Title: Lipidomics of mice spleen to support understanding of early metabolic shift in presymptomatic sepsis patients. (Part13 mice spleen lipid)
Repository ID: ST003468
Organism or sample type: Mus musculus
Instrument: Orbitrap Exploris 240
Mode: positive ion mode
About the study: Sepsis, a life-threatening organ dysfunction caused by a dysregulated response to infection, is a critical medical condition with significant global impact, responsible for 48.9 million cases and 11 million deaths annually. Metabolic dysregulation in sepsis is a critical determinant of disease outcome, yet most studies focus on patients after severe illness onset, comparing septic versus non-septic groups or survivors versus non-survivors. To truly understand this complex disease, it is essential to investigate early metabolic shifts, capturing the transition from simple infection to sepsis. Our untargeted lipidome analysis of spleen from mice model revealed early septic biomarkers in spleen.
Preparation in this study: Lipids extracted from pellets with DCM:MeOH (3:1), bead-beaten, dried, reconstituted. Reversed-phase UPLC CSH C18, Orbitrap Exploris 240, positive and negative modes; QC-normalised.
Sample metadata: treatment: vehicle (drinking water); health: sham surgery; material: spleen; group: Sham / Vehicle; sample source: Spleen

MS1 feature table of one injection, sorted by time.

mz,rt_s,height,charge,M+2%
612.164,393,4.1e5,-,-
476.004,393,4.0e5,-,-
727.234,393,2.6e5,-,-
746.221,393,2.3e5,1,-
651.146,393,2.3e6,1,41
563.074,393,2.0e6,1,37
579.106,393,1.5e6,1,42
769.140,393,4.9e5,1,65
703.150,393,4.6e5,-,-
684.203,393,3.0e5,-,-
523.098,393,2.7e5,-,-
496.421,393,2.2e5,-,-
473.377,393,2.1e5,-,-
716.229,394,1.3e6,1,56
475.004,394,6.6e5,-,-
477.001,394,2.7e5,-,-
791.122,394,2.3e5,-,-
728.230,395,2.2e6,1,-
376.396,395,8.0e5,-,-
871.570,395,7.0e5,1,-
778.536,395,2.8e5,-,-
943.228,395,2.7e5,-,-
655.142,395,2.7e5,-,-
613.165,395,2.7e5,1,-
762.274,395,2.6e5,-,-
512.416,395,2.5e5,-,-
438.379,395,2.4e5,-,-
487.393,395,2.1e5,-,-
792.576,395,1.6e6,1,-
775.548,395,9.3e5,1,18
569.541,395,3.3e5,-,-
742.562,396,2.3e6,1,-
812.545,396,6.5e5,-,-
857.589,396,3.3e5,-,-
203.081,396,3.2e5,-,-
786.529,396,3.2e5,-,-
282.905,396,3.2e5,-,-
971.260,396,2.1e5,-,-
798.527,397,2.2e6,1,-
914.196,397,1.6e6,1,-
339.289,397,5.5e5,1,-
741.561,397,5.3e5,-,-
776.518,397,3.3e5,-,-
614.484,397,2.4e5,-,-
730.538,397,2.3e6,1,13
912.197,397,2.0e6,-,-
772.550,397,7.6e5,-,-
738.507,397,7.5e5,1,-
842.590,397,5.6e5,-,-
814.539,397,5.1e5,1,-
371.241,397,4.2e5,-,-
714.507,397,4.1e5,1,-
797.530,397,3.8e5,-,-
780.511,397,2.7e5,-,-
740.559,398,6.9e5,-,-
338.342,398,3.2e5,-,-
718.581,398,2.9e5,1,-
786.603,398,2.7e5,-,-
706.539,399,9.5e5,1,-
379.014,399,5.9e5,-,-
659.491,399,4.2e5,-,-
836.544,399,3.9e5,1,-
956.239,399,2.7e5,1,-
718.538,399,5.9e5,1,-
746.513,399,5.7e5,1,27
331.248,399,4.1e5,-,-
690.543,399,3.2e5,-,-
843.594,399,3.2e5,-,-
222.113,399,2.9e5,-,-
502.293,399,2.5e5,-,-
804.490,399,2.4e5,-,-
824.544,400,5.1e5,1,-
752.520,400,4.2e5,-,-
391.778,400,3.8e5,-,-
214.918,400,3.6e5,-,-
742.041,400,2.6e5,-,-
371.265,400,2.6e6,2,-
858.601,400,1.4e6,1,15
716.559,400,1.2e6,1,-
730.030,400,5.6e5,-,-
887.564,400,3.4e5,-,-
770.529,400,3.3e5,1,-
413.241,400,2.2e5,-,-
798.568,401,7.2e5,1,-
1000.270,401,6.0e5,-,-
731.036,401,5.1e5,-,-
659.994,401,3.9e5,2,-
986.216,401,3.9e5,1,-
714.560,401,3.7e5,-,-
785.580,401,2.8e5,-,-
909.548,401,2.6e5,-,-
439.997,401,2.5e5,-,-
780.554,402,1.9e6,1,-
904.591,402,1.6e6,1,17
1001.269,402,6.5e5,1,57
704.514,402,5.4e5,-,-
788.527,402,5.3e5,-,-
715.558,402,4.0e5,2,-
848.517,402,2.4e5,-,-
696.497,402,9.7e5,1,12
1074.334,402,4.4e5,-,-
1081.817,402,4.3e5,2,-
1066.838,402,4.2e5,-,-
628.194,402,2.8e5,-,-
716.435,402,2.3e5,-,-
823.524,403,3.0e5,-,-
629.195,403,2.5e5,-,-
1406.143,404,2.1e6,1,36
787.527,404,9.3e5,-,-
203.086,404,6.4e5,-,-
860.451,404,2.7e5,1,-
928.591,404,1.7e6,1,22
841.526,404,6.1e5,1,-
813.533,404,3.5e5,-,-
870.480,404,3.4e5,1,-
908.312,404,2.9e5,-,-
304.300,404,2.7e5,-,-
426.342,404,2.2e5,-,-
741.528,405,2.0e6,1,11
802.491,405,4.7e5,1,-
685.565,405,3.4e5,-,-
855.515,405,3.3e5,-,-
911.567,405,3.0e5,-,-
819.594,405,2.3e5,-,-
614.483,405,2.3e5,-,-
864.229,406,6.2e5,-,-
865.231,406,5.6e5,1,31
774.546,406,3.4e5,-,-
793.544,406,3.3e5,-,-
836.199,406,1.7e6,1,67
642.230,406,5.4e5,1,-
806.490,406,4.7e5,-,-
801.162,406,3.3e5,1,63
878.241,406,2.3e5,-,-
640.231,407,1.0e6,-,-
641.232,407,6.9e5,-,-
520.225,407,3.9e5,-,-
892.258,407,3.5e5,1,-
893.190,407,2.6e5,-,-
896.539,407,2.4e5,1,-
521.226,407,2.2e5,-,-
879.243,407,2.1e5,-,-
740.522,408,1.7e6,-,-
774.047,408,2.8e5,-,-
864.624,408,2.6e5,1,-
790.575,408,1.4e6,1,-
844.525,408,1.2e6,1,25
890.524,408,4.5e5,1,-
764.559,409,5.8e5,1,-
911.218,410,5.6e5,-,-
958.512,410,2.2e5,1,-
770.570,410,1.0e6,1,13
917.148,410,2.2e5,1,78
913.198,412,1.9e6,-,-
910.218,412,6.6e5,-,-
916.194,412,4.8e5,-,-
954.244,412,4.1e5,-,-
955.246,412,4.0e5,1,47
935.125,412,2.2e5,1,35
772.528,412,2.0e6,1,17
728.520,412,9.3e5,1,-
968.259,412,8.4e5,1,78
940.228,413,1.2e6,1,72
1164.138,415,2.6e5,-,-
1165.138,416,3.0e5,1,69
760.200,416,5.5e5,1,62
812.544,419,4.2e5,1,-
680.481,419,3.6e5,1,-
790.536,419,2.8e5,-,-
1001.269,419,2.8e5,1,63
1000.269,419,2.7e5,-,-
1042.279,420,3.1e5,1,94
760.629,420,2.9e5,1,-
986.216,421,6.6e5,1,93
737.641,421,3.4e5,-,-
746.512,421,2.2e5,1,-
854.570,422,4.7e5,1,19
687.220,422,7.4e5,-,-
874.492,422,6.1e5,1,15
896.474,422,2.8e5,1,-
688.218,423,5.6e5,1,19
858.526,424,1.0e6,1,18
880.508,424,2.6e5,1,20
686.219,424,1.1e6,-,-
729.590,425,1.3e6,1,-
548.465,427,2.2e5,-,-
599.572,428,4.1e5,1,-
744.191,428,6.0e5,-,-
526.483,428,5.5e5,1,-
752.561,428,2.1e5,-,-
816.506,429,4.4e5,1,-
359.028,429,3.8e5,-,-
429.089,430,5.3e5,-,-
758.277,430,3.5e5,1,-
667.176,430,2.0e6,1,46
785.285,430,6.4e5,-,-
765.193,430,5.9e5,1,75
771.273,430,5.1e5,-,-
732.620,430,3.2e5,-,-
864.232,430,3.0e5,-,-
609.326,430,2.2e5,-,-
786.311,431,1.5e6,1,64
745.192,431,5.5e5,-,-
749.215,431,3.0e5,-,-
239.149,431,2.7e5,-,-
760.200,431,2.1e6,1,54
800.322,431,2.0e6,1,55
790.248,431,1.1e6,1,65
732.468,431,4.7e5,-,-
355.070,431,4.7e5,-,-
445.120,431,4.6e5,-,-
299.062,431,3.6e5,-,-
865.232,431,3.3e5,1,-
816.264,431,3.1e5,1,-
968.263,431,2.6e5,-,-
519.139,431,2.2e5,-,-
430.089,431,2.2e5,-,-
496.421,431,2.1e5,-,-
766.574,432,7.2e5,-,-
837.198,432,6.1e5,1,47
790.301,432,2.2e5,-,-
427.252,433,3.0e5,-,-
914.199,433,2.8e5,-,-
755.537,433,1.1e6,-,-
300.145,433,4.8e5,-,-
736.568,433,2.2e5,-,-
454.462,434,4.5e5,-,-
910.218,434,3.4e5,-,-
911.221,434,3.1e5,3,-
909.546,435,2.7e6,1,20
993.498,435,5.9e5,-,-
931.527,435,4.0e5,-,-
880.587,435,3.6e5,-,-
754.536,435,2.5e6,-,-
925.514,435,1.6e6,1,-
738.508,435,1.2e6,1,-
818.603,435,6.3e5,-,-
780.551,436,5.8e5,-,-
930.608,437,1.8e6,1,-
932.623,437,1.3e6,-,-
763.529,437,6.0e5,-,-
859.603,437,2.7e6,-,-
1185.347,437,1.5e6,-,-
782.718,437,1.5e6,-,-
742.577,438,9.7e5,-,-
835.537,438,6.9e5,2,-
732.598,438,6.6e5,-,-
203.086,439,1.7e6,-,-
410.762,439,1.3e6,2,-
1192.326,439,9.7e5,2,-
729.590,439,8.0e5,-,-
839.554,439,5.8e5,-,-
1233.826,439,5.6e5,-,-
227.452,439,4.1e5,-,-
801.545,439,2.4e6,2,-
793.558,439,1.7e6,2,-
1195.330,439,1.1e6,2,-
1185.841,439,1.0e6,-,-
823.535,439,8.0e5,-,-
735.563,440,1.7e6,-,-
866.525,440,1.7e6,-,-
1193.327,440,1.4e6,-,-
855.661,440,1.3e6,-,-
1184.334,440,1.1e6,2,-
805.050,441,1.4e6,-,-
762.531,441,1.4e6,-,-
802.549,441,1.2e6,-,-
872.538,441,1.1e6,-,-
1193.825,441,9.5e5,-,-
1218.328,441,7.5e5,2,-
805.517,441,3.8e5,-,-
786.504,441,9.8e5,1,-
768.591,442,2.3e6,1,-
867.523,442,1.0e6,-,-
840.626,442,7.4e5,-,-
841.623,442,6.6e5,-,-
966.529,442,5.2e5,-,-
552.499,442,3.8e5,-,-
723.517,443,7.8e5,-,-
938.533,443,5.8e5,-,-
884.614,443,4.8e5,-,-
796.584,444,3.4e5,-,-
389.397,444,3.2e5,-,-
283.175,444,2.6e5,-,-
570.458,444,2.6e5,-,-
722.513,445,1.5e6,-,-
770.512,445,7.5e5,-,-
837.608,445,3.3e5,-,-
468.389,445,2.5e5,-,-
885.620,445,2.5e5,-,-
856.581,447,3.0e5,-,-
549.413,447,2.4e5,-,-
659.528,447,1.0e6,1,-
540.535,447,8.8e5,1,-
680.482,447,5.9e5,1,-
371.240,447,3.7e5,-,-
572.489,447,2.9e5,-,-
607.391,447,2.7e5,-,-
586.439,448,7.5e5,1,-
565.387,448,2.6e5,-,-
228.105,448,2.1e5,-,-
789.233,448,2.6e5,-,-
631.497,448,2.6e5,-,-
544.457,449,5.7e5,1,-
755.578,449,3.3e5,-,-
867.241,449,3.0e5,-,-
857.184,450,1.7e6,1,79
816.263,450,2.3e6,-,-
817.264,450,2.0e6,-,-
766.562,450,1.6e6,1,-
819.261,450,7.5e5,1,-
688.216,450,6.9e5,-,-
913.198,450,3.6e5,-,-
893.260,450,3.6e5,-,-
868.239,450,3.2e5,-,-
865.650,450,2.9e5,-,-
866.643,450,2.9e5,-,-
790.232,450,2.7e5,-,-
258.098,450,2.1e5,-,-
873.160,451,1.8e6,1,68
686.219,451,1.6e6,-,-
558.486,451,1.0e6,1,-
577.519,451,7.5e5,1,-
878.244,451,6.6e5,-,-
892.538,451,6.5e5,-,-
864.229,451,5.3e5,-,-
866.236,451,5.2e5,-,-
300.145,451,4.2e5,-,-
609.593,451,3.5e5,-,-
202.149,451,3.1e5,-,-
574.460,451,2.8e5,-,-
274.274,451,2.3e5,-,-
834.220,451,2.1e5,-,-
424.271,451,2.1e5,-,-
846.540,452,2.4e6,1,-
722.553,452,1.7e6,-,-
880.591,452,1.5e6,-,-
754.574,452,7.1e5,-,-
879.244,452,6.5e5,-,-
863.564,452,5.3e5,-,-
789.546,452,4.7e5,-,-
736.584,452,4.0e5,-,-
738.528,452,4.0e5,1,-
603.534,452,3.6e5,-,-
801.162,452,2.8e5,-,-
536.504,452,1.8e6,1,-
518.493,452,1.4e6,1,-
818.607,452,1.2e6,1,-
865.232,452,4.9e5,-,-
912.200,452,4.6e5,-,-
689.216,452,4.0e5,-,-
834.528,453,1.2e6,1,-
774.545,453,6.5e5,1,-
850.492,453,5.2e5,-,-
423.770,453,4.4e5,-,-
628.193,453,2.9e5,-,-
482.405,453,2.9e5,-,-
304.300,453,2.7e5,-,-
687.219,454,1.1e6,-,-
881.595,454,6.6e5,-,-
794.570,454,4.4e5,-,-
893.541,454,4.0e5,-,-
238.099,454,2.4e5,-,-
848.544,454,1.2e6,-,-
723.557,454,8.1e5,-,-
682.564,455,5.1e5,-,-
720.552,456,2.1e6,1,-
398.762,456,1.6e6,-,-
1174.349,456,8.1e5,-,-
817.623,456,5.8e5,-,-
759.502,456,2.6e6,-,-
203.086,456,1.5e6,-,-
759.455,456,1.3e6,-,-
811.540,456,1.0e6,2,-
1184.335,456,9.6e5,-,-
803.057,456,6.1e5,-,-
1181.327,456,4.6e5,2,-
1156.324,457,1.3e6,2,-
914.528,457,6.8e5,-,-
815.052,457,6.8e5,-,-
1159.338,457,5.8e5,2,-
1221.809,457,5.0e5,-,-
842.522,458,2.2e6,1,-
777.541,458,1.9e6,2,-
849.547,458,9.6e5,-,-
816.558,458,8.2e5,-,-
1207.333,458,6.8e5,2,-
1197.320,458,5.6e5,1,88
865.530,458,5.3e5,-,-
227.449,458,4.7e5,-,-
745.194,458,1.9e6,-,-
671.152,458,1.5e6,1,-
1148.338,458,1.2e6,2,-
1190.820,458,7.9e5,2,-
831.656,458,7.3e5,-,-
758.221,458,5.0e5,-,-
769.556,459,1.9e6,2,-
781.056,459,1.4e6,1,-
1149.839,459,7.0e5,-,-
942.527,459,6.4e5,-,-
